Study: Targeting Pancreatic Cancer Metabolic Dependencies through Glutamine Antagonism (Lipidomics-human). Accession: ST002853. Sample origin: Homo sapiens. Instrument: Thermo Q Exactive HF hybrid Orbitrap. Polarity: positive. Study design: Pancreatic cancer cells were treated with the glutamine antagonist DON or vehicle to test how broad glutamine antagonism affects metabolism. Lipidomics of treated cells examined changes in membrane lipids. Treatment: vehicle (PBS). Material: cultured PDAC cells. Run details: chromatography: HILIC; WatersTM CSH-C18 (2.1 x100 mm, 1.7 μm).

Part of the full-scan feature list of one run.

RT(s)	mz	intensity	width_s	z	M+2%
446	184.0030	3.9e4	19	-	-
446	231.0740	2.9e4	18	-	-
446	173.1287	2.8e4	18	-	-
446	121.5397	2.5e4	10	-	-
446	77.7759	2.5e4	13	-	-
446	161.1009	2.0e4	16	-	-
446	169.0722	1.8e4	19	-	-
447	134.1063	1.1e5	18	-	-
447	77.7683	6.8e4	5	-	-
447	260.0875	5.2e4	18	-	-
447	77.7794	4.9e4	15	-	-
447	260.1005	4.7e4	16	-	-
447	319.0542	2.8e4	16	-	-
449	91.1075	1.6e5	15	-	-
449	297.0591	1.0e5	20	1	-
449	130.0230	1.0e5	13	-	-
449	121.5164	8.4e4	13	-	-
449	198.0874	5.8e4	18	-	-
449	144.1021	5.0e4	23	-	-
449	485.9804	4.6e4	20	-	-
449	241.0931	3.9e4	17	-	-
449	121.4702	3.2e4	17	-	-
449	152.0456	3.0e4	20	-	-
449	430.1856	2.8e4	10	-	-
449	121.5048	2.1e4	28	-	-
449	364.0496	2.1e4	18	-	-
449	760.5846	2.0e4	32	-	-
449	282.0824	1.9e4	20	-	-
450	86.0830	1.5e5	19	-	-
450	139.0901	1.3e5	10	-	-
450	121.5158	7.7e4	13	-	-
450	121.4497	4.5e4	16	-	-
450	213.0943	3.1e4	10	-	-
450	362.0511	3.1e4	13	-	-
450	224.0664	2.8e4	16	-	-
450	132.4636	2.1e4	10	-	-
450	223.0819	2.0e4	22	-	-
451	77.7678	7.9e4	9	-	-
451	77.7448	6.8e4	8	-	-
451	77.7338	5.3e4	17	-	-
451	92.1271	4.6e4	18	-	-
451	92.0953	4.2e4	13	-	-
451	259.1802	4.0e4	18	-	-
451	132.0546	3.6e4	14	-	-
451	215.0948	2.9e4	18	-	-
451	77.7733	2.2e4	21	-	-
451	121.4278	2.1e4	29	-	-
451	131.0472	2.0e4	15	-	-
452	174.0139	1.2e5	13	-	-
452	204.1751	1.0e5	10	-	-
452	440.1476	9.5e4	34	1	-
452	340.1174	5.2e4	10	-	-
452	258.9911	3.8e4	15	-	-
452	213.1232	3.6e4	38	-	-
452	164.0707	2.3e4	22	-	-
452	463.1599	2.2e4	17	-	-
452	84.0311	2.0e4	20	-	-
454	152.0320	6.0e4	14	-	-
454	137.0176	5.7e4	8	-	-
454	89.0555	4.2e4	18	-	-
454	325.0379	4.0e4	10	-	-
454	144.9513	2.6e4	10	-	-
454	549.1650	2.5e4	13	-	-
454	362.0993	2.5e4	22	-	-
454	198.0633	2.4e4	27	-	-
454	267.1078	2.2e4	8	-	-
454	308.0905	2.2e4	22	-	-
454	139.0502	2.0e4	37	-	-
455	85.0291	1.5e5	15	-	-
455	204.0716	1.2e5	10	1	-
455	462.1296	1.9e4	30	-	-
455	212.1646	1.8e4	31	-	-
456	205.1207	4.0e4	17	-	-
456	300.1204	2.9e4	20	-	-
457	137.0747	8.2e4	10	-	-
457	141.0659	5.9e4	14	-	-
457	144.1022	4.5e4	14	-	-
457	240.1420	3.1e4	53	-	-
457	249.0157	2.7e4	10	-	-
457	291.1590	2.7e4	19	-	-
457	132.0816	2.5e4	22	-	-
457	209.0232	2.3e4	15	-	-
457	138.0551	1.9e4	31	-	-
457	101.0715	1.8e4	12	-	-
459	145.0496	8.4e4	17	-	-
459	103.9558	7.4e4	30	-	-
459	216.0979	5.5e4	15	-	-
459	152.0568	4.9e4	20	-	-
459	77.7784	4.1e4	6	-	-
459	195.9957	3.3e4	13	-	-
459	162.1131	2.3e4	13	-	-
459	182.0238	2.0e4	37	-	-
460	116.0709	1.7e5	14	-	-
460	128.9537	1.6e5	9	-	-
460	204.0697	1.1e5	12	1	-
460	332.0959	4.5e4	19	-	-
460	314.1452	3.5e4	13	-	-
460	284.1336	3.2e4	64	-	-
460	133.0860	1.9e4	17	-	-
460	174.1127	1.8e4	10	-	-
461	121.4724	8.4e4	22	-	-
461	138.0430	7.4e4	14	-	-
461	559.1496	5.4e4	13	-	-
461	121.4945	5.3e4	23	-	-
461	208.0639	5.2e4	18	-	-
461	100.0398	2.5e4	31	-	-
462	159.0277	8.4e4	21	-	-
462	77.7790	5.5e4	9	-	-
462	168.0901	2.9e4	14	-	-
462	106.0867	2.3e4	66	-	-
462	186.1125	1.8e4	26	-	-
464	86.1118	1.4e5	5	-	-
464	130.0865	6.5e4	19	-	-
464	121.5162	6.1e4	5	-	-
464	137.0756	5.2e4	13	-	-
464	251.0675	5.1e4	23	-	-
464	204.1771	4.9e4	9	-	-
464	77.7338	4.3e4	8	-	-
464	290.9796	3.1e4	15	-	-
464	502.1569	2.8e4	14	-	-
464	292.0668	2.7e4	17	-	-
464	187.1077	1.9e4	33	-	-
464	77.7733	1.9e4	7	-	-
465	212.0386	1.1e5	13	-	-
465	155.1544	5.5e4	32	-	-
465	363.1172	2.2e4	14	-	-
465	122.0967	2.2e4	66	-	-
466	121.4733	8.8e4	5	-	-
466	77.7451	7.4e4	18	-	-
466	213.0945	4.3e4	33	-	-
466	117.1026	4.0e4	14	-	-
466	173.0923	3.2e4	16	-	-
466	194.1024	2.9e4	16	-	-
466	211.0689	2.6e4	18	-	-
466	97.0653	2.4e4	18	-	-
466	77.7570	2.3e4	17	-	-
466	164.0669	2.3e4	43	-	-
468	252.1016	1.1e5	21	-	-
468	121.5172	7.7e4	10	-	-
468	77.7460	7.3e4	12	-	-
468	329.1419	3.8e4	13	-	-
468	139.0502	3.5e4	13	-	-
468	121.5395	3.5e4	10	-	-
468	145.0136	3.5e4	38	-	-
468	121.5053	2.2e4	24	-	-
469	139.1493	1.3e5	21	-	-
469	70.0659	1.2e5	7	-	-
469	139.0902	1.2e5	14	-	-
469	92.1271	9.7e4	18	-	-
469	92.0953	9.2e4	14	-	-
469	118.0639	8.1e4	18	-	-
469	216.0582	4.1e4	21	-	-
469	131.7422	3.4e4	13	-	-
469	132.4636	3.0e4	6	-	-
469	371.1682	2.5e4	10	-	-
469	82.0659	2.0e4	14	-	-
470	118.1096	1.2e5	14	-	-
470	121.4736	1.1e5	8	-	-
470	121.5157	8.4e4	12	-	-
470	79.0424	7.4e4	24	-	-
470	121.4951	6.7e4	10	-	-
470	77.7455	6.1e4	5	-	-
470	133.1329	3.7e4	17	-	-
470	140.0683	2.9e4	8	-	-
470	115.0757	2.8e4	22	-	-
470	432.2373	2.7e4	10	-	-
470	485.8082	2.6e4	25	-	-
470	77.7735	2.3e4	13	-	-
470	190.0904	1.9e4	7	-	-
472	212.1504	1.3e5	28	-	-
472	77.7684	9.2e4	12	-	-
472	342.1696	8.3e4	13	-	-
472	77.7349	6.0e4	9	-	-
472	183.0831	5.8e4	17	-	-
472	121.4513	5.1e4	8	-	-
472	121.5392	5.1e4	23	-	-
472	257.0740	5.0e4	17	-	-
472	364.1509	3.9e4	17	-	-
472	238.0118	3.6e4	17	-	-
472	129.1049	2.6e4	25	-	-
472	347.0930	2.4e4	30	-	-
472	336.1587	2.3e4	13	-	-
472	132.4350	2.3e4	10	-	-
472	131.7704	2.2e4	13	-	-
472	325.1091	2.1e4	9	-	-
472	387.1524	2.0e4	15	-	-
472	121.5103	1.9e4	5	-	-
472	177.0691	1.9e4	17	-	-
473	212.0405	1.2e5	9	-	-
473	80.0502	1.1e5	17	-	-
473	77.7468	8.2e4	8	-	-
473	180.0446	7.3e4	21	-	-
473	77.7797	5.6e4	10	-	-
473	197.1649	5.0e4	27	-	-
473	172.0605	5.0e4	17	-	-
473	271.0895	4.3e4	13	-	-
473	349.1865	4.1e4	13	-	-
473	115.1233	3.5e4	69	-	-
473	77.7234	3.2e4	18	-	-
473	121.5071	2.7e4	23	-	-
473	121.5292	2.4e4	21	-	-
473	161.1011	2.3e4	19	-	-
473	77.7501	2.3e4	20	-	-
473	486.1699	2.2e4	6	-	-
473	293.1281	1.9e4	49	-	-
474	127.0729	1.0e5	25	-	-
474	198.0553	1.0e5	13	-	-
474	121.5188	9.8e4	10	-	-
474	74.0874	9.0e4	18	-	-
474	133.0991	8.5e4	15	-	-
474	154.0840	7.6e4	15	-	-
474	166.0976	5.3e4	106	-	-
474	89.0732	5.2e4	5	-	-
474	130.0325	4.0e4	17	-	-
474	77.7745	2.8e4	23	-	-
474	156.0422	2.7e4	13	-	-
474	259.1187	2.6e4	21	-	-
474	77.7569	2.2e4	38	-	-
475	121.5174	9.9e4	20	-	-
475	248.1490	7.7e4	17	-	-
475	485.9866	5.3e4	25	-	-
475	77.7227	2.8e4	29	-	-
475	93.1171	2.1e4	15	-	-
475	155.0540	2.1e4	5	-	-
475	119.0836	2.0e4	13	-	-
477	118.1102	8.8e4	18	-	-
477	77.7454	8.5e4	17	-	-
477	83.0611	7.8e4	70	-	-
477	112.0219	6.0e4	16	-	-
477	121.4515	5.1e4	9	-	-
477	121.5396	4.6e4	15	-	-
477	280.1387	2.5e4	17	-	-
477	82.0524	2.4e4	18	-	-
477	121.4292	2.1e4	39	-	-
478	192.0244	9.1e4	15	-	-
478	77.7691	7.3e4	8	-	-
478	77.7800	5.7e4	10	-	-
478	143.0397	2.8e4	64	-	-
478	121.5278	2.3e4	20	-	-
478	77.7620	2.0e4	21	-	-
479	77.7680	7.0e4	7	-	-
479	121.4958	6.5e4	20	-	-
479	170.0425	3.5e4	14	-	-
479	193.1337	2.3e4	83	-	-
481	89.0733	1.0e5	8	-	-
481	121.5159	7.1e4	5	-	-
481	486.1599	2.7e4	42	-	-
481	154.0864	2.0e4	23	-	-
481	133.0857	1.9e4	24	-	-
482	121.4728	8.1e4	11	-	-
482	132.1286	7.1e4	7	-	-
482	77.7462	6.9e4	19	-	-
482	89.0825	4.5e4	17	-	-
483	77.7687	6.5e4	8	-	-
483	121.4742	6.5e4	18	-	-
483	127.1232	4.3e4	20	-	-
483	77.7802	4.3e4	11	-	-
483	168.0691	3.7e4	83	-	-
483	205.0821	3.2e4	10	-	-
483	165.1138	3.1e4	58	-	-
483	207.1242	2.5e4	19	-	-
483	77.7238	2.5e4	14	-	-
483	347.2423	2.0e4	82	-	-
483	382.3159	1.9e4	20	-	-
483	301.1706	1.9e4	24	-	-
485	151.0580	9.3e4	14	-	-
485	133.0040	8.2e4	10	-	-
485	138.0191	8.0e4	10	-	-
485	121.5181	7.0e4	12	-	-
485	154.0568	6.7e4	4	-	-
485	154.0725	6.5e4	23	-	-
485	155.0543	6.0e4	15	-	-
485	188.0233	5.3e4	14	-	-
485	148.0430	5.2e4	6	-	-
485	88.0402	4.7e4	23	-	-
485	178.0543	4.6e4	11	-	-
485	77.7343	4.5e4	19	-	-
485	199.2000	3.4e4	39	-	-
485	134.0314	3.3e4	15	-	-
485	205.0435	3.2e4	23	-	-
485	269.0239	2.7e4	11	-	-
485	93.0453	2.6e4	17	-	-
485	229.0320	2.6e4	15	-	-
485	85.0114	2.6e4	14	-	-
485	166.1074	2.5e4	18	-	-
485	234.0115	2.4e4	17	-	-
485	117.0575	2.2e4	19	-	-
485	365.0519	1.9e4	14	-	-
485	188.1156	1.8e4	11	-	-
486	194.0223	1.3e5	11	-	-
486	111.0595	6.0e4	12	-	-
486	108.0604	5.0e4	15	-	-
486	89.0425	4.9e4	15	-	-
486	172.0405	4.4e4	11	-	-
486	235.0453	3.3e4	12	-	-
486	343.0697	3.0e4	14	-	-
486	151.0555	3.0e4	16	-	-
486	105.0010	2.3e4	11	-	-
486	240.0286	2.3e4	19	-	-
486	139.0798	2.2e4	12	-	-
486	105.0374	2.2e4	14	-	-
488	200.0362	1.3e5	15	-	-
488	157.0716	9.7e4	12	-	-
488	235.0802	7.5e4	47	-	-
488	121.0399	4.3e4	16	-	-
488	157.0786	4.2e4	9	-	-
488	121.4521	4.1e4	11	-	-
488	276.0722	3.0e4	18	-	-
488	108.0109	2.0e4	11	-	-
488	136.0217	1.9e4	23	-	-
488	174.0876	1.9e4	26	-	-
489	129.1025	9.1e4	18	-	-
489	155.0753	6.4e4	15	-	-
489	77.7470	4.7e4	8	-	-
489	121.4763	3.5e4	10	-	-
489	270.0579	2.8e4	15	-	-
489	121.5410	2.7e4	15	-	-
489	104.0727	1.9e4	14	-	-
489	234.0141	1.8e4	14	-	-
490	144.0810	1.3e5	19	1	-
490	132.0811	1.1e5	17	-	-
490	249.0610	1.1e5	18	-	-
490	243.0528	9.1e4	16	-	-
490	121.4753	6.1e4	6	-	-
490	77.7691	5.7e4	9	-	-
490	121.4964	4.9e4	23	-	-
490	170.0603	4.5e4	16	-	-
490	259.0200	3.4e4	16	-	-
490	77.7354	3.3e4	17	-	-
490	160.1080	2.3e4	6	-	-
490	109.0847	2.0e4	18	-	-
490	261.0185	2.0e4	15	-	-
490	272.1254	1.9e4	16	-	-
490	246.1301	1.8e4	20	-	-
492	133.0595	9.2e4	19	-	-
492	130.0653	4.2e4	25	-	-
492	485.9937	4.1e4	18	-	-
492	77.7807	3.5e4	6	-	-
492	253.0064	3.4e4	16	-	-
492	121.4531	3.2e4	5	-	-
492	445.1639	2.8e4	34	-	-
492	143.0730	2.6e4	16	-	-
493	212.1518	1.0e5	36	-	-
493	188.1174	6.6e4	12	1	-
493	121.5195	4.4e4	12	-	-
494	145.0143	2.8e4	21	-	-
494	115.0543	2.0e4	16	-	-
495	284.0703	2.5e4	18	-	-
495	252.0490	1.9e4	19	-	-
497	147.9839	2.6e4	44	-	-
498	178.0865	1.0e5	16	-	-
498	144.9508	2.8e4	37	-	-
499	138.0549	1.7e5	19	-	-
499	164.0920	1.6e5	14	1	-
499	216.0302	1.0e5	22	1	-
499	233.9152	4.3e4	26	-	-
499	170.1179	1.9e4	35	-	-
499	203.2766	1.9e4	10	-	-
501	244.0793	1.2e5	16	1	-
502	173.0424	1.3e5	15	-	-
502	125.0824	4.7e4	162	-	-
502	143.0398	2.5e4	39	-	-
504	204.0870	8.7e4	18	-	-
504	186.0765	4.7e4	18	-	-
504	222.0974	2.6e4	15	-	-
504	282.0483	2.5e4	21	-	-
505	261.1443	2.0e4	21	-	-
506	148.0428	7.1e4	19	-	-
506	258.1195	5.7e4	18	-	-
506	154.0568	5.7e4	19	-	-
506	144.0658	2.4e4	27	-	-
506	203.1705	2.0e4	99	-	-
508	100.0221	5.2e4	26	-	-
508	110.0717	4.2e4	68	-	-
512	120.1023	2.8e4	35	-	-
512	121.4751	2.8e4	11	-	-
513	180.0446	3.8e4	67	-	-
515	238.0745	1.2e5	14	-	-
515	164.0672	3.1e4	38	-	-
515	240.1423	2.0e4	51	-	-
515	234.9179	1.8e4	35	-	-
516	121.9582	1.6e5	74	-	-
516	175.0717	3.0e4	14	-	-
516	165.9826	2.2e4	69	-	-
516	158.0451	2.2e4	13	-	-
516	236.8971	1.9e4	26	-	-
517	202.9219	9.6e4	28	-	-
517	227.0864	3.5e4	13	-	-
517	100.0399	2.4e4	17	-	-
517	268.8932	2.4e4	22	-	-
517	236.8977	1.8e4	10	-	-
519	162.9294	1.1e5	32	-	-
519	96.9579	9.0e4	36	-	-
519	137.9841	7.7e4	33	-	-
519	144.9278	5.2e4	37	-	-
519	136.9501	4.1e4	32	-	-
519	171.9597	3.4e4	33	-	-
519	198.1238	2.7e4	173	-	-
520	127.0505	1.1e5	13	-	-
520	203.9559	3.7e4	32	-	-
